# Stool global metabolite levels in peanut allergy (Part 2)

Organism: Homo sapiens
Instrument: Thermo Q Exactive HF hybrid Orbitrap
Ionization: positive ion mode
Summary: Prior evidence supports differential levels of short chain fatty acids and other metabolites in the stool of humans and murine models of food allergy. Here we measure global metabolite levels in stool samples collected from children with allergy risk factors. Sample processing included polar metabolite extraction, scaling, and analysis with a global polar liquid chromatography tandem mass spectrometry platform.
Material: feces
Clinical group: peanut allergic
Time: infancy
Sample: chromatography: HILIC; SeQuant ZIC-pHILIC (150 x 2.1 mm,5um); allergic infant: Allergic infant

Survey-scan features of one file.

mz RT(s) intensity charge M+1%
534.5901 671 1.5e5 - -
89.8527 671 1.4e5 - -
89.8534 671 1.2e5 - -
241.0826 673 7.4e5 1 14
91.0525 673 6.4e5 - -
259.0187 673 4.3e5 - -
231.0983 673 3.7e5 - -
229.1285 673 3.1e5 - -
90.0641 673 2.7e5 - -
518.1795 673 2.5e5 - -
422.1785 673 2.3e5 1 14
84.0438 673 1.7e5 - -
300.1202 673 1.5e5 - -
166.0866 673 1.3e5 - -
241.0808 677 7.3e5 1 14
406.1471 677 5.0e5 1 23
261.0981 677 4.7e5 - -
229.1303 677 2.5e5 - -
406.2155 677 1.9e5 - -
90.0873 677 1.5e5 - -
355.1596 677 1.5e5 - -
317.1941 677 1.4e5 - -
259.1409 677 1.3e5 - -
406.1438 678 4.8e5 1 23
218.1320 678 4.7e5 1 13
148.0432 678 4.4e5 - -
259.1694 678 3.6e5 - -
102.0920 678 1.8e5 - -
259.1383 678 1.5e5 - -
317.1912 678 1.5e5 - -
278.1247 678 1.2e5 - -
189.0876 678 1.2e5 - -
475.1803 679 3.6e5 1 32
246.1176 679 2.8e5 - -
190.1184 679 2.7e5 - -
90.0411 679 1.9e5 - -
406.2205 679 1.6e5 - -
261.1445 679 1.3e5 - -
448.1531 679 1.2e5 - -
356.1432 681 3.5e5 - -
204.0875 681 1.8e5 - -
222.0420 681 1.4e5 - -
354.2827 681 1.3e5 - -
212.0534 682 6.3e5 - -
215.0698 682 5.5e5 - -
88.0399 682 4.5e5 - -
169.1337 682 3.6e5 - -
475.1848 682 3.0e5 - -
384.1049 682 2.1e5 - -
313.1156 682 1.8e5 - -
230.1206 682 1.7e5 - -
268.1018 682 1.5e5 - -
244.2027 682 1.4e5 - -
90.0707 684 3.6e5 - -
313.1123 684 2.6e5 - -
401.1469 684 1.6e5 - -
274.1408 684 1.6e5 - -
592.2516 684 1.6e5 - -
332.1440 684 1.4e5 - -
255.0961 684 1.3e5 - -
148.0043 685 5.5e5 - -
245.0065 685 5.2e5 - -
121.0693 685 3.2e5 - -
300.3393 685 3.0e5 - -
503.1648 685 2.5e5 - -
503.1597 685 2.4e5 - -
302.1328 685 2.3e5 - -
125.9965 685 1.8e5 - -
70.0659 685 1.7e5 - -
214.0710 685 1.3e5 - -
466.1589 685 1.2e5 - -
167.0487 687 5.4e5 - -
591.2541 687 4.5e5 1 28
171.1496 687 3.8e5 1 7
139.0182 687 3.6e5 - -
335.1259 687 3.4e5 1 19
434.1382 687 2.9e5 1 24
251.0375 687 2.3e5 - -
251.0354 687 2.2e5 - -
171.0768 687 2.2e5 - -
255.0986 687 2.1e5 - -
302.1359 687 2.1e5 - -
238.0925 687 1.9e5 - -
403.1799 687 1.6e5 1 20
222.0440 687 1.6e5 - -
403.1843 687 1.4e5 1 23
274.1381 687 1.4e5 - -
217.1179 687 1.4e5 - -
286.1021 689 7.1e5 1 14
227.0666 689 5.1e5 1 15
246.1155 689 4.6e5 1 17
364.1364 689 4.5e5 - -
591.2479 689 4.2e5 1 30
511.1266 689 3.5e5 1 23
171.1132 689 2.7e5 - -
169.1340 689 2.6e5 - -
434.1432 689 2.6e5 1 27
489.1799 689 2.1e5 1 33
391.1438 689 2.1e5 - -
256.0916 689 1.8e5 - -
489.1850 689 1.7e5 1 42
392.0711 689 1.6e5 - -
371.0922 689 1.6e5 - -
126.0483 689 1.5e5 - -
274.1019 689 1.5e5 - -
84.0811 689 1.4e5 - -
433.1951 689 1.4e5 - -
614.1611 689 1.4e5 - -
212.1753 689 1.3e5 - -
263.0868 689 1.3e5 - -
189.1703 689 1.2e5 - -
144.0659 689 1.2e5 - -
267.0593 691 7.6e5 1 11
245.0086 691 6.7e5 1 11
245.1478 691 6.3e5 - -
364.1331 691 5.8e5 - -
145.1339 691 3.8e5 - -
490.1470 691 3.6e5 1 25
240.1332 691 2.3e5 - -
219.0981 691 1.8e5 - -
392.0753 691 1.5e5 - -
318.1309 691 1.5e5 - -
433.1907 691 1.5e5 - -
214.0913 691 1.5e5 - -
188.1159 691 1.5e5 - -
117.0914 691 1.4e5 - -
88.0762 691 1.4e5 - -
373.1333 691 1.4e5 - -
245.9919 691 1.3e5 - -
256.0938 691 1.2e5 - -
180.0328 691 1.2e5 - -
245.1455 692 5.7e5 - -
163.0717 692 5.3e5 - -
117.0743 692 4.0e5 - -
511.1308 692 2.5e5 1 32
391.1474 692 2.1e5 - -
84.0814 692 1.9e5 - -
70.0659 692 1.9e5 - -
267.0985 692 1.8e5 - -
144.9825 692 1.7e5 - -
233.1128 692 1.4e5 - -
130.0866 692 1.3e5 - -
225.1229 694 4.7e5 1 14
90.0918 694 2.9e5 - -
252.1086 694 2.9e5 - -
204.0866 694 2.0e5 - -
318.1278 694 1.6e5 - -
114.0918 695 7.4e5 - -
225.1240 695 4.5e5 1 14
392.1277 695 3.6e5 - -
252.1065 695 2.8e5 - -
180.0870 695 2.8e5 - -
212.1761 695 2.2e5 - -
240.1352 695 2.2e5 - -
267.0959 695 1.7e5 - -
163.1332 695 1.6e5 - -
302.0964 695 1.5e5 - -
123.0408 696 5.1e5 - -
198.0977 696 4.7e5 - -
139.0182 696 4.2e5 - -
392.1318 696 3.6e5 - -
175.0719 696 3.2e5 - -
203.0534 696 2.1e5 - -
171.0770 696 1.5e5 - -
115.0870 696 1.2e5 - -
164.0673 698 4.9e5 1 12
148.0928 698 2.9e5 - -
90.0920 698 2.5e5 - -
133.0612 698 1.3e5 - -
157.0977 699 2.0e5 - -
104.0900 699 2.0e5 - -
454.1952 701 2.0e5 1 13
115.0872 701 1.7e5 - -
316.1155 701 1.6e5 - -
131.0537 701 1.2e5 - -
421.1991 702 7.4e5 1 13
132.0772 702 3.4e5 - -
246.1175 702 3.4e5 - -
161.0924 702 3.1e5 - -
158.0818 702 2.3e5 - -
117.0745 702 2.0e5 - -
249.1149 702 1.5e5 - -
211.1450 702 1.4e5 - -
136.5900 702 1.2e5 - -
310.1112 702 1.2e5 - -
117.0664 703 7.2e5 - -
289.1882 703 3.4e5 - -
289.1855 703 3.0e5 - -
68.0502 703 2.5e5 - -
454.1907 703 2.1e5 1 12
144.9825 703 1.8e5 - -
437.1930 703 1.8e5 - -
190.0829 703 1.5e5 - -
228.1068 703 1.4e5 - -
287.1332 703 1.2e5 - -
158.0811 703 1.2e5 - -
348.1383 705 3.5e5 - -
171.1497 705 1.9e5 - -
158.0449 705 1.7e5 - -
316.1122 705 1.5e5 - -
148.0273 706 3.7e5 - -
336.1414 706 2.1e5 1 37
288.1199 706 1.6e5 - -
164.0557 706 1.5e5 - -
103.8191 708 4.4e5 - -
104.3240 708 4.1e5 - -
87.0297 708 3.7e5 - -
139.0182 708 3.7e5 - -
265.1210 708 2.8e5 - -
434.1872 710 4.0e5 1 23
336.1384 710 3.1e5 - -
104.0587 710 2.6e5 - -
258.1574 710 1.5e5 - -
97.9918 710 1.5e5 - -
315.1568 711 3.9e5 1 13
158.0454 711 3.5e5 - -
145.1340 711 3.0e5 - -
104.0499 711 2.3e5 - -
207.1328 711 2.2e5 - -
104.0848 711 1.9e5 - -
104.0430 711 1.7e5 - -
354.2861 711 1.6e5 - -
104.0056 711 1.3e5 - -
135.1020 713 6.5e5 - -
87.0595 713 6.4e5 - -
86.0750 713 5.6e5 - -
114.0919 713 4.3e5 - -
146.0817 713 2.6e5 - -
148.0973 713 2.4e5 - -
163.1335 713 1.9e5 - -
87.0573 713 1.6e5 - -
171.1131 713 1.5e5 - -
161.0562 713 1.5e5 - -
128.0702 715 4.1e5 - -
82.0658 715 3.8e5 - -
212.1767 715 3.2e5 - -
81.0535 715 1.9e5 - -
146.1181 715 1.7e5 - -
434.1919 716 3.6e5 - -
103.8389 716 3.4e5 - -
207.1349 716 3.4e5 - -
103.8200 716 2.9e5 - -
104.3232 716 2.8e5 - -
104.3041 716 2.7e5 - -
102.0556 716 1.9e5 - -
149.0644 716 1.7e5 - -
170.1653 716 1.7e5 - -
94.0456 717 1.4e5 - -
104.0819 719 7.2e5 - -
87.0589 719 4.4e5 - -
315.1594 719 3.3e5 - -
107.8743 719 1.4e5 - -
104.0833 720 3.3e5 - -
148.0971 720 2.9e5 - -
145.1340 720 2.9e5 - -
104.0336 720 2.4e5 - -
333.1862 720 2.1e5 - -
162.0758 720 1.8e5 - -
70.0376 720 1.4e5 - -
103.9968 720 1.3e5 - -
203.1129 720 1.3e5 - -
135.1021 721 5.3e5 - -
104.1102 721 3.2e5 - -
74.0244 721 1.7e5 - -
236.1822 721 1.7e5 - -
104.3041 721 1.6e5 - -
104.0319 723 3.0e5 - -
231.1886 723 2.8e5 - -
116.0347 723 1.9e5 - -
333.1898 723 1.4e5 - -
180.0868 723 1.3e5 - -
178.0089 723 1.2e5 - -
282.1170 723 1.2e5 - -
266.1225 724 3.0e5 1 13
164.0921 724 1.7e5 - -
134.0736 724 1.6e5 - -
231.1907 726 3.4e5 - -
266.1246 726 2.9e5 1 13
139.0558 726 2.6e5 - -
187.1814 726 1.7e5 - -
260.1229 727 6.4e5 1 12
260.1250 727 6.4e5 1 12
79.0437 727 2.6e5 - -
187.1801 727 1.3e5 - -
178.0093 727 1.2e5 - -
255.1348 728 4.7e5 - -
150.0766 728 3.6e5 - -
175.1084 728 3.1e5 - -
148.0974 728 2.9e5 - -
360.1479 728 2.4e5 - -
106.0310 728 2.4e5 - -
106.0705 728 2.3e5 - -
146.1180 728 1.9e5 - -
271.1022 728 1.4e5 - -
255.1326 729 4.2e5 - -
150.0764 729 3.4e5 - -
146.0816 729 3.0e5 - -
291.1199 729 2.2e5 1 11
104.0604 729 1.6e5 - -
285.1175 729 1.4e5 - -
83.0610 731 8.0e5 - -
159.1133 731 4.6e5 - -
156.0772 731 3.7e5 - -
219.0967 731 3.5e5 - -
365.1035 731 3.1e5 1 13
144.9825 731 2.6e5 - -
291.1170 731 2.3e5 1 10
275.1697 731 2.1e5 1 9
360.1519 731 2.0e5 - -
165.0886 731 2.0e5 - -
89.1080 731 1.7e5 - -
70.0659 731 1.3e5 - -
454.1908 731 1.3e5 - -
343.1709 732 3.9e5 1 14
102.1283 732 2.9e5 - -
275.1723 732 2.4e5 1 8
365.1072 732 2.2e5 1 18
276.1679 732 1.9e5 - -
305.1832 732 1.6e5 - -
235.1276 732 1.6e5 - -
171.1497 732 1.2e5 - -
285.1206 732 1.2e5 - -
219.0983 733 4.6e5 - -
343.1738 733 3.5e5 1 16
276.1652 733 2.1e5 - -
235.1300 733 1.4e5 - -
176.1450 735 1.4e5 - -
146.0817 736 2.8e5 - -
176.0602 736 1.7e5 - -
146.1181 736 1.7e5 - -
117.0745 736 1.2e5 - -
249.1091 737 2.4e5 1 14
135.0852 737 1.7e5 - -
407.1505 737 1.4e5 1 23
249.1069 739 2.5e5 1 13
407.1462 739 2.1e5 1 15
177.1006 739 1.8e5 - -
259.1388 739 1.7e5 - -
259.0936 739 1.5e5 - -
171.1498 739 1.2e5 - -
409.1620 740 3.8e5 1 16
164.0923 740 2.6e5 - -
259.0912 740 2.3e5 - -
160.0797 740 2.0e5 - -
310.1511 740 1.9e5 1 20
305.1803 740 1.7e5 - -
332.1105 740 1.2e5 - -
145.1340 741 4.1e5 - -
246.1157 741 3.4e5 1 14
409.1658 741 3.0e5 1 20
113.0715 741 2.6e5 - -
332.1069 741 2.0e5 - -
176.0615 741 2.0e5 - -
70.0659 741 2.0e5 - -
310.1480 741 1.9e5 - -
191.0745 741 1.4e5 - -
259.1414 741 1.4e5 - -
146.9809 741 1.4e5 - -
303.1282 741 1.3e5 - -
212.0540 741 1.2e5 - -
273.1738 743 3.5e5 - -
144.0660 744 3.6e5 - -
162.9983 744 1.2e5 - -
247.1278 746 2.0e5 - -
214.0915 746 1.4e5 - -
166.0868 746 1.2e5 - -
284.1704 747 2.1e5 - -
247.1298 747 1.7e5 - -
284.1727 748 2.7e5 1 16
190.0116 748 1.5e5 - -
491.2437 748 1.5e5 1 24
191.0669 750 2.6e5 - -
185.0561 750 1.7e5 - -
176.0674 750 1.3e5 - -
117.0745 750 1.3e5 - -
245.1679 751 3.9e5 - -
191.0665 751 3.4e5 - -
258.1096 751 2.5e5 - -
230.1873 751 2.1e5 - -
491.2491 751 1.6e5 - -
234.0761 751 1.5e5 - -
205.0824 751 1.3e5 - -
192.0329 752 2.9e5 - -
276.1176 752 1.8e5 1 13
148.0720 753 7.3e5 - -
258.1076 753 2.2e5 - -
245.1315 753 1.5e5 - -
298.1024 755 5.7e5 1 9
169.0329 755 5.6e5 - -
334.1257 755 3.0e5 1 16
276.1203 755 1.7e5 1 14
171.1496 755 1.4e5 - -
262.1046 755 1.2e5 - -
298.1042 756 5.9e5 1 8
334.1230 756 3.7e5 1 13
232.1665 756 2.5e5 1 11
219.1526 756 1.7e5 - -
232.1647 757 1.5e5 1 18
245.1142 759 2.0e5 - -
259.1471 759 1.5e5 - -
